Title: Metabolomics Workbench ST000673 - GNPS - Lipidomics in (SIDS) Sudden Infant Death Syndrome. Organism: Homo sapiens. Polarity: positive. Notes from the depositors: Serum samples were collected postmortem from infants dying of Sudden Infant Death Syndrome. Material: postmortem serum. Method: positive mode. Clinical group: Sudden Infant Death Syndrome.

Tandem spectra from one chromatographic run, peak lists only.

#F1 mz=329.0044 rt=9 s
<329.004, 100> <98.985, 72> <174.992, 45> <252.996, 39> <176.991, 25> <251.000, 25> <312.157, 9> <102.129, 8> <162.928, 8> <311.191, 7> <242.151, 5> <233.063, 5> <88.111, 5> <312.281, 5>

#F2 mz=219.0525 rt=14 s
<98.976, 100> <158.996, 42> <159.031, 21> <203.140, 8> <54.989, 6> <219.053, 4> <177.981, 3> <200.925, 3> <99.980, 2> <136.923, 2>

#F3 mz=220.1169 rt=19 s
<202.099, 100> <90.053, 72> <184.090, 59> <124.071, 33> <98.021, 24> <116.029, 18> <72.043, 17> <142.081, 13> <85.061, 13> <113.055, 10> <67.055, 10> <70.028, 9> <131.052, 9> <174.108, 9>

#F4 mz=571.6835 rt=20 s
<571.685, 100> <566.013, 61> <560.332, 41> <566.344, 30> <133.085, 29> <360.148, 24> <560.665, 23> <89.061, 18> <177.111, 15> <554.657, 15> <371.223, 14> <554.991, 12> <327.202, 11> <419.231, 11>

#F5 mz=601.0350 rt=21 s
<601.035, 100> <595.356, 45> <299.140, 24> <133.085, 24> <360.148, 22> <177.111, 22> <595.692, 21> <589.677, 18> <522.194, 18> <198.093, 17> <89.061, 16> <584.013, 15> <415.252, 13> <592.361, 13>

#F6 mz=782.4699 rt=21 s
<782.474, 100> <773.957, 13> <765.441, 7> <774.460, 4> <133.086, 3> <177.112, 2> <89.061, 1> <518.063, 1> <327.199, 1> <503.305, 1> <571.069, 1> <239.151, 1> <175.096, 1> <265.165, 1>

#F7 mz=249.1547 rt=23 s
<166.950, 100> <150.977, 13> <136.940, 2>

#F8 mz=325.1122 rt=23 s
<166.949, 100> <226.985, 62> <243.016, 53> <168.948, 40> <114.893, 38> <265.024, 18> <156.044, 14> <112.895, 12> <160.901, 9> <136.937, 8> <227.039, 7> <150.980, 6> <226.913, 5> <267.107, 4>

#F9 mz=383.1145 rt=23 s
<136.940, 100> <300.945, 92> <218.942, 67> <284.972, 57> <202.968, 39> <120.966, 11> <112.896, 8> <284.801, 5> <323.067, 4>

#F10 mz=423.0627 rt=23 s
<243.017, 100> <324.881, 73> <226.985, 56> <136.941, 44> <294.872, 43> <114.893, 38> <325.018, 37> <166.949, 37> <325.064, 35> <324.967, 24> <322.883, 22> <340.997, 19> <168.948, 18> <112.896, 16>

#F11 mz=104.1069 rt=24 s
<104.104, 100> <60.081, 72> <58.066, 56> <59.073, 5>

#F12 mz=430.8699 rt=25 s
<234.917, 100> <136.940, 91> <332.894, 75> <430.870, 24>

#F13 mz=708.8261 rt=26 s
<610.846, 100> <512.871, 72> <708.823, 67> <332.892, 58> <234.917, 54> <316.919, 46> <414.894, 38> <136.940, 22> <528.845, 16> <218.943, 14> <430.866, 6> <611.327, 4> <610.919, 3> <626.821, 3>

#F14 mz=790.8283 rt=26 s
<790.825, 100> <594.870, 68> <316.919, 65> <610.848, 49> <512.872, 45> <496.896, 41> <332.892, 40> <414.895, 34> <692.849, 31> <234.917, 25> <218.941, 17> <398.918, 13> <136.939, 11> <300.946, 6>

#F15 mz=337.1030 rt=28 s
<337.103, 100> <236.916, 28> <136.939, 25> <138.937, 21> <238.915, 18> <255.066, 13> <301.215, 10> <178.872, 9> <140.940, 8> <176.874, 7> <239.072, 7> <96.926, 5> <112.897, 4> <194.906, 4>

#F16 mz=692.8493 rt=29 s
<425.137, 100> <455.170, 43> <453.166, 37> <595.348, 30> <692.857, 26> <657.387, 25> <594.872, 21> <496.900, 20> <316.924, 20> <234.918, 13> <454.172, 12> <512.854, 12> <595.224, 11> <409.159, 10>

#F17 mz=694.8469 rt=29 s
<425.135, 100> <453.164, 27> <694.848, 16> <634.804, 10> <645.869, 9> <498.884, 8> <316.921, 7> <635.191, 7> <426.140, 7> <596.882, 7> <218.941, 6> <646.372, 6> <579.528, 6> <597.332, 5>

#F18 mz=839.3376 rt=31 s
<453.164, 100> <425.134, 42> <839.335, 13>

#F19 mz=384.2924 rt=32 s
<384.296, 100> <367.270, 74> <145.121, 8> <367.202, 8> <89.061, 8> <367.305, 7> <189.148, 6> <203.163, 6> <59.052, 6> <159.137, 5> <219.175, 5> <349.310, 4> <331.221, 3> <133.090, 3>

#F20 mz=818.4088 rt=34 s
<415.209, 100> <432.235, 49> <387.179, 27> <818.404, 24> <404.206, 15> <119.086, 10> <281.138, 6> <135.080, 3>

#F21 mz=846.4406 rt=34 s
<415.208, 100> <432.235, 47> <846.434, 19> <119.086, 14> <281.138, 11> <135.080, 5> <397.200, 3> <295.117, 3>

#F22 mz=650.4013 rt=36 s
<650.402, 100> <219.174, 60> <415.210, 17> <119.085, 5> <432.232, 3> <203.142, 2> <437.188, 2> <281.137, 2> <453.160, 1>

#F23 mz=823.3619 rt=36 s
<437.191, 100> <823.360, 34> <409.160, 24> <453.162, 7>

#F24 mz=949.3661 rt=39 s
<453.164, 100> <949.368, 35> <535.169, 29> <889.344, 11> <475.141, 5> <437.188, 4>

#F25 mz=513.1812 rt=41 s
<513.177, 100> <453.158, 32> <99.092, 8> <379.105, 7> <319.087, 6> <124.991, 4> <185.011, 3> <233.047, 3> <259.063, 3> <215.037, 2> <415.217, 2> <119.087, 2> <58.069, 1> <277.077, 1>

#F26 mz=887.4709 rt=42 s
<473.262, 100> <59.063, 3>

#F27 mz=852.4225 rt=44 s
<437.191, 100> <438.195, 94>

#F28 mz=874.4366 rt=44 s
<460.265, 100> <415.208, 45> <443.204, 44> <874.435, 23> <119.086, 10> <432.235, 7> <281.138, 3> <459.241, 3> <453.169, 2> <459.176, 2>

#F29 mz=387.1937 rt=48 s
<387.193, 100> <370.184, 78> <331.130, 71> <314.123, 59> <175.015, 29> <313.118, 14> <275.067, 8> <83.051, 6> <258.059, 5> <231.077, 5> <227.046, 4> <105.073, 4> <369.183, 3> <257.055, 3>

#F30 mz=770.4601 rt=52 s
<770.458, 100> <339.231, 81> <283.168, 18> <415.210, 7>

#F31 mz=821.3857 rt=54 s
<437.192, 100> <407.182, 86> <821.383, 30> <453.165, 20> <479.242, 3> <407.134, 3> <423.154, 2>

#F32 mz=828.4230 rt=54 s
<397.199, 100> <414.226, 94> <415.212, 58> <828.431, 56> <432.239, 26> <119.086, 20> <263.127, 19> <337.215, 8> <438.193, 7> <247.136, 6> <437.192, 6> <135.084, 4> <460.268, 4> <281.138, 3>

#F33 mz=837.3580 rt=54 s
<453.166, 100> <423.155, 95> <837.359, 22> <495.216, 4> <437.191, 4> <438.194, 3> <439.193, 3> <423.222, 2>

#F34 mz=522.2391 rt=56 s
<449.147, 100> <393.087, 37> <522.238, 22> <505.221, 21> <337.025, 10> <260.991, 5> <385.161, 3> <105.070, 3>

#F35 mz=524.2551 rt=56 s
<451.163, 100> <395.101, 21> <331.128, 14> <507.232, 9> <433.156, 7> <377.090, 6> <387.192, 6> <313.121, 2> <175.018, 2> <339.033, 2>

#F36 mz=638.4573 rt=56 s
<638.454, 100> <629.941, 10> <361.269, 6> <621.305, 6> <603.284, 6> <133.085, 2> <603.423, 2> <203.165, 2> <335.072, 2> <147.100, 2> <630.434, 2> <159.134, 2> <191.127, 2> <235.161, 1>

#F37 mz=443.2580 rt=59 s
<443.260, 100> <59.064, 12> <398.197, 7> <389.346, 6> <263.128, 5> <407.355, 4> <389.331, 4> <147.118, 3> <243.163, 3> <379.346, 3> <257.169, 3> <264.134, 2> <408.312, 2> <119.085, 2>

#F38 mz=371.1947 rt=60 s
<59.063, 100> <371.197, 86> <268.266, 12> <185.132, 8> <315.136, 7> <221.154, 4> <157.106, 4> <353.292, 3> <119.084, 3> <142.077, 3> <133.063, 3> <145.102, 2> <289.155, 2> <175.014, 2>

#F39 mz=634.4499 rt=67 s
<599.413, 100> <634.447, 64> <513.338, 62> <617.421, 34> <343.247, 32> <257.174, 13> <427.268, 8> <171.101, 5> <617.179, 4>

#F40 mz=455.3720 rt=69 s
<59.063, 100> <419.347, 19> <395.353, 17> <446.825, 16> <401.338, 16> <377.335, 9> <391.357, 7> <438.353, 6> <119.088, 6> <173.150, 5> <301.150, 5> <133.099, 5> <395.230, 4> <337.262, 4>

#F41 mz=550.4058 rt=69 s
<533.250, 100> <550.401, 98> <119.087, 35> <399.179, 31> <272.257, 27> <541.888, 23> <265.108, 17> <119.049, 15> <515.364, 13> <497.367, 7> <533.397, 6> <159.138, 5> <255.233, 5> <161.117, 5>

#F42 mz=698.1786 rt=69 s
<638.154, 100> <698.180, 50> <594.170, 16> <656.162, 7> <521.143, 6> <521.127, 6> <420.190, 6> <302.146, 3> <301.140, 3> <420.173, 2>

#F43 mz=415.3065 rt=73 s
<398.203, 100> <119.086, 99> <135.080, 16> <264.131, 11> <263.123, 9> <133.065, 9> <281.135, 7> <134.072, 6> <207.104, 6> <120.089, 5> <397.202, 5> <397.294, 5> <257.171, 5> <200.117, 4>

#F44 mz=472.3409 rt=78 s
<472.339, 100> <455.240, 42> <119.086, 17> <455.372, 12> <419.356, 9> <437.360, 8> <377.339, 7> <401.342, 6> <391.358, 6> <395.351, 5> <397.212, 4> <431.173, 4> <133.064, 2> <187.099, 2>

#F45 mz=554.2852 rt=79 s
<413.267, 100> <554.288, 88> <537.415, 16> <519.403, 15> <542.323, 6> <501.392, 6> <483.250, 4> <507.256, 4> <483.383, 3> <501.369, 3> <173.133, 2> <237.155, 2>

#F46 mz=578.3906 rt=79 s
<520.338, 100> <184.073, 26> <578.394, 21> <561.272, 8> <451.162, 8> <502.332, 8> <395.107, 3> <104.108, 3>

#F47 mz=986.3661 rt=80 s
<616.174, 100> <986.362, 30> <542.322, 28> <566.315, 14> <544.326, 4> <590.324, 3> <483.248, 3>

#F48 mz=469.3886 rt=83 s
<469.385, 100> <433.364, 63> <415.354, 59> <291.231, 13> <367.357, 10> <451.379, 10> <397.346, 9> <349.345, 6> <405.373, 6> <391.353, 4> <309.241, 3> <85.030, 3> <327.253, 3> <349.163, 3>

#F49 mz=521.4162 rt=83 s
<184.073, 100> <503.330, 56> <185.076, 31> <104.108, 23> <105.112, 6> <125.000, 6> <338.277, 5> <86.098, 4> <258.109, 3> <444.256, 2> <519.682, 2> <166.062, 2>

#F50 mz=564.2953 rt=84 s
<547.266, 100> <564.291, 49> <119.086, 37> <413.191, 14> <133.065, 11> <279.123, 10> <461.205, 10> <529.417, 5> <505.232, 5> <521.203, 4> <503.189, 4> <251.146, 3> <546.369, 3> <129.051, 2>

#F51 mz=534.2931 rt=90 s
<534.293, 100> <475.221, 21> <517.390, 10> <499.376, 4> <403.356, 3> <162.956, 3> <481.366, 2> <463.358, 2> <489.222, 2> <517.211, 1> <313.277, 1> <221.154, 1> <86.099, 1> <88.115, 1>

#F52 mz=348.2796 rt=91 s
<348.279, 100> <331.000, 24> <313.267, 13> <113.057, 13> <331.288, 11> <98.985, 10> <331.220, 7> <176.990, 7> <331.242, 7> <253.003, 5> <174.992, 5> <313.165, 4> <307.155, 4> <299.222, 4>

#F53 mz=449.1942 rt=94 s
<449.197, 100> <432.212, 13> <431.357, 6> <367.196, 4> <432.185, 4> <389.160, 4> <389.184, 3> <350.285, 2> <389.198, 1> <217.186, 1> <189.128, 1> <413.353, 1> <407.269, 1> <85.028, 1>

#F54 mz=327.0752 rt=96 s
<327.078, 100> <98.985, 28> <174.991, 24> <215.028, 15> <250.994, 11> <251.045, 11> <233.033, 10> <251.004, 9> <229.104, 7> <310.179, 6> <119.086, 6> <267.161, 6> <270.212, 4> <152.065, 4>

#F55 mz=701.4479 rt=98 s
<373.212, 100> <518.320, 15> <534.289, 5> <519.322, 5> <459.240, 3> <537.278, 2> <401.355, 2> <698.280, 2>

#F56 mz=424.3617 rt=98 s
<239.150, 100> <407.337, 46> <133.086, 23> <89.062, 14> <177.112, 7> <407.254, 5> <195.123, 3> <151.097, 2> <155.009, 2> <85.031, 2>

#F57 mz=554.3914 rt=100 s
<496.339, 100> <554.393, 14> <184.073, 11> <478.327, 6>

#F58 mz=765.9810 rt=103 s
<518.321, 100> <765.985, 31> <459.248, 25> <519.322, 7> <544.338, 4> <104.108, 3>

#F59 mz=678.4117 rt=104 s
<618.180, 100> <678.421, 55> <526.304, 43> <617.175, 14> <526.804, 6> <518.323, 5> <577.158, 5> <184.073, 4> <598.489, 4> <618.298, 4> <374.211, 4> <459.252, 3> <104.108, 3> <373.211, 3>

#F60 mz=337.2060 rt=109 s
<319.194, 100> <151.096, 27> <320.288, 16> <152.100, 11> <170.996, 9> <239.056, 6> <89.061, 6> <279.088, 6> <199.025, 5> <197.011, 3> <156.982, 3> <59.066, 3> <148.997, 3> <185.011, 3>

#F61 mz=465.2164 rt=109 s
<235.147, 100> <331.146, 50> <220.124, 35> <237.162, 29> <465.219, 26> <223.149, 13> <313.136, 11> <448.349, 11> <197.071, 10> <281.108, 10> <119.084, 9> <225.067, 8> <167.061, 8> <299.114, 7>

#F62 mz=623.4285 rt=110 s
<343.193, 100> <184.072, 9> <522.354, 7> <585.406, 2> <342.192, 2>

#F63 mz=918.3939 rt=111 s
<918.394, 100> <638.157, 69> <594.171, 9> <656.167, 6> <521.139, 4>

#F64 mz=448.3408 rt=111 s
<448.339, 100> <389.264, 85> <431.286, 5> <413.301, 4> <431.174, 2> <367.328, 2>

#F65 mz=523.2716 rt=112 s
<184.073, 100> <505.346, 59> <185.075, 29> <104.107, 20> <125.001, 7> <340.293, 5> <105.110, 5> <505.425, 3> <86.097, 3>

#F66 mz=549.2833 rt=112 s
<549.286, 100> <532.278, 35> <437.194, 14> <184.072, 10> <119.086, 8> <59.063, 6> <398.206, 4> <490.238, 4> <120.087, 3> <264.129, 3> <412.188, 3> <185.075, 3> <435.174, 3> <489.315, 2>

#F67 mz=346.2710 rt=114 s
<346.273, 100> <329.006, 55> <98.984, 21> <252.999, 18> <174.990, 12> <305.218, 11> <250.999, 11> <329.081, 9> <176.990, 8> <311.232, 5> <298.307, 5> <329.240, 5> <311.253, 3> <287.158, 3>

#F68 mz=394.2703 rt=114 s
<394.272, 100> <377.328, 13> <334.171, 10> <195.121, 4> <335.171, 2> <133.089, 1> <311.122, 1> <149.023, 1> <377.280, 1> <320.226, 1>

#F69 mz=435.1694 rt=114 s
<435.168, 100> <229.001, 53> <183.043, 28> <165.029, 19> <379.110, 17> <147.018, 10> <375.221, 8> <117.010, 8> <159.022, 5> <215.085, 4> <129.007, 3> <334.167, 3> <377.151, 3> <361.103, 3>

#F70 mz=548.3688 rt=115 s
<531.273, 100> <548.366, 83> <119.086, 28> <184.074, 24> <489.239, 16> <397.200, 9> <263.126, 7> <133.065, 5> <530.351, 5> <411.182, 4> <307.117, 4> <104.108, 2>

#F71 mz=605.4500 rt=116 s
<325.212, 100> <587.436, 45> <545.333, 42> <88.113, 35> <509.286, 31> <486.261, 22> <532.287, 12> <545.143, 9> <569.420, 6> <485.303, 6> <189.151, 5> <59.064, 5> <89.117, 4> <74.096, 3>

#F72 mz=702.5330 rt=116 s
<702.531, 100> <503.306, 15> <685.413, 10> <685.502, 5> <642.312, 3> <133.087, 3> <177.111, 2> <221.136, 2> <89.062, 1> <642.501, 1> <539.201, 1> <184.074, 1> <265.163, 1> <415.255, 1>

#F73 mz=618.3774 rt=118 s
<618.376, 100> <88.113, 18> <531.272, 5> <559.168, 3> <533.349, 3> <119.086, 1> <474.262, 1> <536.331, 1> <88.077, 1> <397.201, 1> <616.396, 1>

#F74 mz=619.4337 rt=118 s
<619.437, 100> <88.114, 42> <89.117, 6> <532.265, 5> <534.328, 3> <560.175, 3> <559.356, 3> <532.283, 3> <559.189, 2> <88.078, 2> <531.284, 2> <119.087, 2>

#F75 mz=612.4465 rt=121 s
<577.478, 100> <612.441, 71> <595.495, 52> <559.466, 32> <511.355, 14> <553.252, 11> <510.359, 8> <435.345, 8> <510.344, 8> <511.200, 7> <391.359, 7> <405.377, 7> <417.335, 7> <487.063, 6>

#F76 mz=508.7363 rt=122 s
<491.221, 100> <88.114, 71> <379.097, 71> <435.163, 61> <453.123, 41> <223.049, 25> <323.041, 21> <322.045, 19> <378.085, 18> <148.016, 14> <205.034, 6> <453.109, 6> <377.102, 5> <279.124, 4>

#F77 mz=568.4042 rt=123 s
<510.354, 100> <184.073, 14> <568.406, 11> <492.341, 7>

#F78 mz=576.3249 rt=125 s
<576.324, 100> <531.273, 34> <88.114, 16> <119.086, 12> <263.126, 5> <397.200, 5> <133.065, 3> <411.177, 3> <307.116, 1> <235.149, 1> <433.158, 1> <243.103, 1>

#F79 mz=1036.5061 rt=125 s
<531.272, 100> <548.298, 48> <1036.504, 37> <397.200, 6> <119.086, 4> <506.356, 4> <411.182, 3>

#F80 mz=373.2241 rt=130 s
<295.195, 100> <355.217, 29> <356.284, 20> <356.109, 16> <338.273, 10> <264.241, 8> <263.233, 5> <315.157, 4> <246.228, 4> <313.200, 4> <283.254, 4> <320.299, 3> <315.172, 3> <313.216, 3>

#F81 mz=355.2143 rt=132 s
<295.194, 100> <355.214, 15> <313.206, 3>

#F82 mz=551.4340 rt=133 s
<295.194, 100> <551.432, 73> <534.289, 27> <534.194, 20> <383.185, 13> <119.084, 7> <313.204, 4> <382.186, 4> <120.091, 4> <533.447, 2>

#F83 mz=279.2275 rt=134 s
<149.023, 100> <201.046, 57> <158.996, 19> <98.976, 18> <205.085, 13> <219.054, 7> <173.050, 6> <159.035, 6> <121.030, 5> <219.019, 4> <136.923, 3> <163.154, 2> <93.037, 2>

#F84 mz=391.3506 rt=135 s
<149.023, 100> <391.355, 34> <167.034, 15> <279.160, 6> <59.063, 6> <113.132, 4> <261.147, 3> <308.175, 3> <71.089, 3> <356.278, 2>

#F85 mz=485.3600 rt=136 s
<485.358, 100> <429.159, 22> <223.053, 8> <373.096, 5> <335.173, 5> <404.364, 3> <279.115, 3> <450.363, 3> <151.047, 2> <432.351, 2> <468.374, 2> <271.207, 2> <57.073, 2> <467.394, 1>

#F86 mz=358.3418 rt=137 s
<341.094, 100> <59.063, 83> <358.341, 65> <256.968, 25> <341.270, 5> <317.012, 5> <152.060, 4> <341.226, 4> <229.023, 3> <229.041, 3> <309.268, 3> <298.217, 3> <88.115, 3> <341.154, 3>

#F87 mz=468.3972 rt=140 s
<468.392, 100> <433.366, 78> <415.355, 76> <283.175, 40> <451.375, 39> <405.372, 39> <391.357, 27> <397.345, 13> <133.086, 8> <177.111, 5> <263.235, 4> <89.061, 4> <389.345, 3> <307.229, 3>

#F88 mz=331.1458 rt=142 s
<331.144, 100> <220.124, 63> <235.146, 50> <314.147, 32> <149.023, 19> <91.056, 18> <150.024, 14> <98.985, 12> <92.059, 11> <236.118, 10> <205.101, 10> <313.134, 8> <206.086, 7> <254.997, 7>

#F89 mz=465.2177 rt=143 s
<235.146, 100> <331.146, 80> <220.124, 34> <237.162, 25> <465.222, 19> <361.205, 18> <223.150, 17> <225.068, 14> <405.212, 13> <281.106, 12> <119.086, 8> <131.084, 6> <313.144, 6> <405.234, 6>

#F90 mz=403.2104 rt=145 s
<403.214, 100> <321.210, 63> <343.200, 14> <362.231, 6> <88.118, 2> <368.320, 2> <385.351, 1>

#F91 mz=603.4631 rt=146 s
<321.210, 100> <603.462, 77> <339.223, 2>
